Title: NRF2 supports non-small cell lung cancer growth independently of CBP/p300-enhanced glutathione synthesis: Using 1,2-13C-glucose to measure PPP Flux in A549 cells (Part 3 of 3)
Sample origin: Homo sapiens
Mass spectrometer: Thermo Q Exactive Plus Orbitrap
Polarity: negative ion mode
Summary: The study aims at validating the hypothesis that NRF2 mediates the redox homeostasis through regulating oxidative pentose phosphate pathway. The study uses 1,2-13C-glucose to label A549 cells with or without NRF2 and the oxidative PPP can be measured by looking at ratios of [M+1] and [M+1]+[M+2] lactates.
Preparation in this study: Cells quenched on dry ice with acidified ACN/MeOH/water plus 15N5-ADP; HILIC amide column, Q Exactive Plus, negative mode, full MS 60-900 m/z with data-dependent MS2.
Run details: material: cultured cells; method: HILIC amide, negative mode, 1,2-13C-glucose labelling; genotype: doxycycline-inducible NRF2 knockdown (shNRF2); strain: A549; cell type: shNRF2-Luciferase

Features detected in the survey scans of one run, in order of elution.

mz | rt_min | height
116.933 | 4.96 | 4.2e5
60.992 | 4.96 | 3.5e6
334.126 | 4.96 | 5.7e5
129.018 | 4.96 | 3.7e5
125.899 | 4.96 | 3.2e5
128.034 | 4.97 | 3.8e5
133.009 | 4.97 | 5.6e5
100.932 | 4.97 | 4.7e5
189.051 | 4.98 | 4.0e6
146.045 | 4.98 | 1.9e6
190.035 | 4.98 | 5.6e5
200.965 | 4.98 | 3.3e5
177.031 | 4.98 | 3.3e5
89.023 | 4.98 | 2.9e6
175.024 | 4.98 | 1.1e6
286.068 | 4.98 | 6.5e5
304.079 | 4.99 | 2.5e6
262.057 | 4.99 | 6.7e5
275.089 | 4.99 | 1.1e6
116.927 | 4.99 | 8.9e5
133.008 | 4.99 | 4.7e5
211.005 | 4.99 | 4.2e5
402.056 | 4.99 | 3.9e5
140.011 | 4.99 | 2.3e6
219.014 | 4.99 | 4.4e5
89.023 | 5.00 | 2.9e6
134.046 | 5.00 | 2.1e6
101.023 | 5.00 | 9.4e5
90.046 | 5.00 | 4.7e5
338.067 | 5.00 | 4.6e6
204.014 | 5.00 | 5.7e5
74.024 | 5.00 | 5.0e5
403.998 | 5.00 | 4.1e5
570.129 | 5.00 | 3.4e5
155.001 | 5.01 | 2.9e6
224.971 | 5.01 | 1.0e6
149.008 | 5.01 | 8.1e5
284.911 | 5.01 | 4.7e5
196.894 | 5.01 | 1.9e6
363.020 | 5.02 | 3.9e6
364.968 | 5.02 | 2.2e6
451.036 | 5.02 | 1.3e6
347.046 | 5.02 | 1.2e6
453.042 | 5.02 | 9.8e5
530.089 | 5.02 | 8.0e5
385.002 | 5.02 | 7.5e5
287.025 | 5.02 | 5.9e5
239.982 | 5.02 | 4.7e5
423.032 | 5.02 | 4.3e5
112.936 | 5.02 | 3.6e5
264.039 | 5.02 | 4.0e6
203.014 | 5.02 | 9.9e5
210.991 | 5.02 | 9.5e5
553.075 | 5.02 | 5.0e5
363.010 | 5.02 | 5.0e5
355.038 | 5.03 | 1.5e6
118.997 | 5.03 | 6.9e5
157.086 | 5.03 | 4.0e5
162.968 | 5.03 | 3.7e5
286.918 | 5.03 | 3.6e5
152.985 | 5.03 | 3.5e5
61.017 | 5.03 | 5.2e6
154.965 | 5.03 | 3.4e6
96.959 | 5.03 | 2.7e6
129.055 | 5.03 | 4.0e5
261.073 | 5.04 | 1.5e6
117.009 | 5.04 | 6.8e5
610.113 | 5.04 | 5.2e5
133.064 | 5.04 | 4.3e5
105.037 | 5.04 | 4.2e5
112.050 | 5.04 | 3.0e6
228.921 | 5.04 | 5.0e5
304.553 | 5.04 | 4.6e5
82.953 | 5.05 | 7.1e5
194.905 | 5.05 | 3.9e5
114.055 | 5.05 | 2.0e6
233.030 | 5.05 | 4.0e5
184.001 | 5.05 | 3.5e5
229.046 | 5.06 | 3.5e6
243.895 | 5.06 | 1.3e6
155.915 | 5.06 | 1.0e6
113.034 | 5.06 | 8.6e5
200.965 | 5.06 | 5.6e5
287.922 | 5.06 | 4.3e5
448.109 | 5.06 | 3.7e5
99.925 | 5.06 | 3.6e5
110.969 | 5.06 | 3.3e5
89.023 | 5.07 | 4.2e6
130.086 | 5.07 | 2.9e6
132.029 | 5.07 | 1.3e6
91.030 | 5.07 | 1.3e6
135.029 | 5.07 | 1.1e6
324.083 | 5.07 | 7.5e5
165.040 | 5.07 | 4.3e5
272.054 | 5.07 | 3.9e5
72.992 | 5.08 | 5.9e5
171.910 | 5.08 | 4.5e5
189.003 | 5.08 | 4.4e5
507.148 | 5.08 | 3.3e5
60.992 | 5.08 | 2.7e6
225.064 | 5.08 | 2.0e6
71.013 | 5.08 | 1.4e6
197.057 | 5.08 | 9.2e5
527.592 | 5.08 | 6.1e5
166.043 | 5.08 | 3.9e5
211.028 | 5.08 | 3.2e5
61.017 | 5.08 | 4.8e6
608.213 | 5.08 | 3.0e6
436.560 | 5.08 | 1.0e6
262.025 | 5.08 | 1.0e6
435.557 | 5.08 | 9.3e5
137.027 | 5.08 | 8.3e5
90.027 | 5.08 | 4.6e5
60.520 | 5.08 | 4.0e5
527.090 | 5.08 | 3.3e5
122.984 | 5.09 | 3.4e6
196.975 | 5.09 | 2.5e6
289.116 | 5.09 | 1.1e6
525.660 | 5.09 | 1.1e6
428.029 | 5.09 | 1.1e6
411.131 | 5.09 | 1.0e6
429.032 | 5.09 | 9.6e5
430.036 | 5.09 | 6.8e5
594.197 | 5.09 | 6.3e5
195.050 | 5.09 | 5.8e5
463.102 | 5.09 | 5.6e5
791.277 | 5.09 | 4.5e5
218.035 | 5.09 | 3.8e5
159.527 | 5.09 | 1.2e6
345.529 | 5.09 | 1.1e6
146.045 | 5.09 | 5.7e5
617.193 | 5.09 | 4.8e5
251.060 | 5.10 | 1.9e6
344.525 | 5.10 | 1.9e6
196.061 | 5.10 | 1.6e6
436.059 | 5.10 | 1.3e6
434.127 | 5.10 | 9.0e5
528.595 | 5.10 | 4.5e5
306.065 | 5.10 | 4.2e6
216.051 | 5.10 | 3.0e6
284.041 | 5.10 | 2.4e6
507.995 | 5.10 | 2.3e6
172.061 | 5.10 | 1.3e6
686.195 | 5.10 | 9.3e5
80.016 | 5.10 | 6.4e5
169.039 | 5.10 | 4.2e5
526.162 | 5.10 | 3.3e5
342.044 | 5.11 | 1.9e6
427.026 | 5.11 | 1.9e6
426.022 | 5.11 | 1.4e6
344.024 | 5.11 | 1.0e6
252.064 | 5.11 | 3.7e5
244.064 | 5.11 | 3.5e5
128.034 | 5.11 | 2.2e6
259.023 | 5.11 | 1.1e6
525.110 | 5.11 | 6.1e5
243.077 | 5.11 | 4.6e5
281.039 | 5.11 | 3.3e5
290.556 | 5.12 | 5.1e5
308.072 | 5.12 | 5.1e5
242.204 | 5.12 | 4.0e5
168.114 | 5.12 | 3.8e5
506.992 | 5.12 | 3.8e6
505.989 | 5.12 | 2.6e6
508.998 | 5.12 | 2.3e6
474.584 | 5.12 | 3.4e5
402.995 | 5.13 | 1.0e6
290.013 | 5.13 | 9.9e5
61.017 | 5.13 | 4.8e6
381.546 | 5.13 | 7.7e5
382.048 | 5.13 | 7.5e5
405.002 | 5.13 | 5.2e5
383.051 | 5.13 | 5.0e5
582.037 | 5.14 | 2.0e6
584.044 | 5.14 | 1.4e6
290.515 | 5.14 | 1.2e6
403.998 | 5.14 | 1.0e6
177.031 | 5.14 | 7.3e5
291.518 | 5.14 | 5.7e5
406.005 | 5.14 | 5.2e5
580.030 | 5.14 | 3.5e5
60.992 | 5.14 | 2.7e6
134.046 | 5.14 | 2.0e6
581.034 | 5.14 | 1.7e6
115.030 | 5.14 | 1.4e6
292.020 | 5.14 | 3.7e5
88.039 | 5.15 | 5.0e6
90.046 | 5.15 | 3.9e5
91.030 | 5.15 | 1.3e6
133.063 | 5.15 | 5.1e5
422.088 | 5.16 | 1.4e6
87.007 | 5.16 | 6.2e5
178.972 | 5.16 | 5.9e5
387.118 | 5.16 | 4.1e5
115.003 | 5.16 | 4.9e6
123.901 | 5.16 | 9.4e5
132.964 | 5.17 | 4.9e5
155.915 | 5.17 | 3.8e5
115.002 | 5.18 | 4.5e6
221.060 | 5.18 | 2.3e6
243.895 | 5.18 | 5.6e5
133.008 | 5.18 | 4.7e5
155.001 | 5.18 | 3.4e6
61.017 | 5.19 | 4.9e6
194.946 | 5.19 | 5.1e5
186.964 | 5.19 | 4.8e5
130.086 | 5.19 | 3.0e6
134.046 | 5.19 | 2.4e6
113.014 | 5.19 | 5.2e5
133.008 | 5.19 | 4.7e5
171.910 | 5.19 | 3.7e5
60.992 | 5.20 | 1.9e6
110.023 | 5.20 | 9.7e5
231.978 | 5.20 | 4.2e5
483.965 | 5.21 | 4.6e6
482.961 | 5.21 | 2.7e6
485.971 | 5.21 | 2.5e6
486.975 | 5.21 | 1.4e6
505.947 | 5.21 | 4.0e5
89.023 | 5.22 | 2.7e6
403.998 | 5.22 | 2.1e6
425.081 | 5.22 | 1.7e6
405.002 | 5.22 | 1.0e6
158.938 | 5.22 | 5.1e5
113.014 | 5.22 | 4.9e5
155.001 | 5.22 | 3.4e6
406.005 | 5.23 | 1.1e6
115.003 | 5.23 | 4.0e6
136.023 | 5.23 | 1.2e6
402.995 | 5.23 | 1.1e6
396.602 | 5.23 | 1.1e6
426.084 | 5.23 | 3.8e5
198.983 | 5.23 | 3.5e5
154.946 | 5.23 | 1.5e6
110.024 | 5.23 | 1.4e6
407.008 | 5.23 | 6.1e5
68.017 | 5.23 | 4.7e5
174.946 | 5.24 | 3.8e6
67.906 | 5.24 | 1.9e6
316.060 | 5.24 | 1.8e6
184.985 | 5.24 | 1.5e6
272.089 | 5.24 | 1.3e6
186.992 | 5.24 | 1.2e6
633.127 | 5.24 | 9.5e5
197.057 | 5.24 | 8.9e5
221.030 | 5.24 | 8.8e5
195.050 | 5.24 | 6.0e5
338.049 | 5.24 | 5.7e5
68.129 | 5.24 | 5.1e5
67.905 | 5.24 | 5.0e5
397.605 | 5.24 | 3.9e5
234.913 | 5.24 | 3.8e5
178.983 | 5.24 | 3.7e5
166.043 | 5.24 | 3.3e5
283.264 | 5.24 | 9.3e5
317.064 | 5.24 | 5.7e5
197.993 | 5.24 | 5.4e5
156.981 | 5.24 | 4.9e5
308.072 | 5.24 | 3.9e5
307.069 | 5.25 | 1.1e6
232.979 | 5.25 | 7.0e5
174.954 | 5.25 | 6.4e5
119.034 | 5.25 | 5.4e5
154.974 | 5.25 | 5.2e5
255.233 | 5.25 | 1.2e6
333.029 | 5.25 | 1.1e6
173.957 | 5.25 | 9.0e5
60.018 | 5.25 | 3.3e5
155.001 | 5.26 | 3.4e6
334.026 | 5.26 | 4.6e5
232.924 | 5.26 | 4.9e5
179.037 | 5.27 | 5.8e5
451.112 | 5.27 | 3.7e5
449.105 | 5.27 | 1.2e6
343.002 | 5.27 | 3.5e5
134.046 | 5.27 | 2.5e6
115.039 | 5.27 | 5.8e5
158.938 | 5.27 | 4.2e5
78.958 | 5.28 | 4.8e6
133.016 | 5.28 | 9.1e5
114.935 | 5.28 | 3.3e5
89.023 | 5.28 | 2.8e6
78.958 | 5.29 | 4.9e6
60.992 | 5.29 | 2.0e6
113.014 | 5.29 | 7.5e5
91.030 | 5.30 | 1.4e6
196.894 | 5.30 | 7.4e5
90.046 | 5.31 | 4.2e5
288.950 | 5.31 | 4.2e5
78.958 | 5.32 | 4.2e6
176.935 | 5.32 | 5.8e5
117.009 | 5.32 | 5.7e5
194.946 | 5.33 | 6.9e5
484.987 | 5.33 | 5.1e5
252.999 | 5.33 | 4.3e5
186.964 | 5.33 | 4.2e5
340.996 | 5.34 | 1.4e6
482.981 | 5.34 | 1.0e6
402.011 | 5.34 | 4.0e5
481.978 | 5.34 | 1.4e6
91.030 | 5.34 | 1.4e6
113.014 | 5.34 | 9.4e5
117.009 | 5.34 | 6.7e5
241.060 | 5.34 | 5.5e5
338.989 | 5.34 | 4.9e5
61.017 | 5.35 | 5.1e6
155.001 | 5.35 | 3.8e6
134.046 | 5.35 | 2.3e6
60.992 | 5.35 | 2.0e6
159.113 | 5.35 | 1.2e6
112.011 | 5.35 | 1.1e6
142.019 | 5.35 | 1.0e6
173.008 | 5.35 | 8.8e5
171.910 | 5.35 | 6.8e5
175.015 | 5.35 | 4.0e5
205.035 | 5.35 | 3.8e5
111.008 | 5.35 | 3.6e6
131.081 | 5.35 | 1.1e6
243.895 | 5.35 | 5.0e5
89.023 | 5.36 | 3.3e6
155.001 | 5.37 | 3.8e6
132.963 | 5.37 | 7.9e5
133.008 | 5.37 | 7.0e5
133.064 | 5.37 | 5.5e5
116.006 | 5.37 | 8.0e5
91.030 | 5.38 | 1.6e6
271.081 | 5.38 | 8.9e5
89.023 | 5.38 | 3.5e6
134.046 | 5.38 | 2.8e6
156.077 | 5.38 | 1.1e6
195.050 | 5.38 | 9.6e5
174.101 | 5.38 | 9.3e5
347.216 | 5.38 | 8.5e5
369.198 | 5.38 | 7.4e5
133.062 | 5.38 | 7.1e5
165.040 | 5.38 | 6.5e5
293.063 | 5.38 | 4.9e5
521.328 | 5.38 | 3.8e5
211.028 | 5.38 | 3.3e5
61.987 | 5.39 | 2.9e6
135.029 | 5.39 | 2.1e6
255.107 | 5.39 | 1.6e6
132.029 | 5.39 | 8.4e5
133.018 | 5.39 | 7.9e5
166.043 | 5.39 | 5.7e5
117.009 | 5.39 | 1.2e6
154.061 | 5.39 | 1.0e6
197.057 | 5.39 | 1.2e6
196.994 | 5.40 | 5.3e5
133.009 | 5.40 | 4.7e5
89.023 | 5.40 | 3.5e6
133.008 | 5.40 | 7.0e5
60.018 | 5.40 | 3.8e5
78.958 | 5.41 | 2.9e6
119.016 | 5.41 | 1.2e6
133.017 | 5.41 | 8.5e5
134.046 | 5.41 | 3.1e6
61.987 | 5.41 | 2.8e6
74.023 | 5.41 | 4.4e5
306.077 | 5.42 | 1.4e6
121.028 | 5.42 | 5.4e5
133.008 | 5.42 | 6.9e5
155.001 | 5.43 | 4.0e6
130.086 | 5.43 | 2.4e6
134.046 | 5.43 | 2.9e6
91.030 | 5.43 | 1.4e6
61.987 | 5.44 | 2.6e6
127.000 | 5.44 | 2.4e6
112.984 | 5.44 | 5.3e5
88.039 | 5.45 | 4.7e6
94.979 | 5.45 | 7.7e5
133.063 | 5.45 | 6.1e5
90.046 | 5.45 | 4.1e5
61.987 | 5.46 | 2.5e6
127.000 | 5.47 | 2.4e6
171.910 | 5.47 | 4.8e5
113.014 | 5.48 | 1.2e6
196.036 | 5.48 | 5.5e5
320.062 | 5.48 | 1.9e6
132.962 | 5.48 | 4.3e5
191.010 | 5.48 | 3.4e5
85.028 | 5.48 | 3.4e5
134.046 | 5.49 | 2.9e6
119.016 | 5.49 | 1.1e6
130.086 | 5.50 | 2.4e6
132.965 | 5.50 | 4.6e5
91.030 | 5.50 | 1.5e6
116.006 | 5.50 | 5.8e5
96.975 | 5.51 | 4.6e5
155.001 | 5.52 | 4.2e6
112.050 | 5.52 | 2.0e6
133.020 | 5.52 | 4.3e5
89.023 | 5.52 | 3.2e6
121.028 | 5.52 | 5.3e5
135.049 | 5.52 | 3.4e5
61.017 | 5.53 | 5.1e6
130.086 | 5.53 | 2.2e6
113.014 | 5.53 | 9.4e5
135.029 | 5.53 | 6.2e5
61.987 | 5.53 | 2.7e6
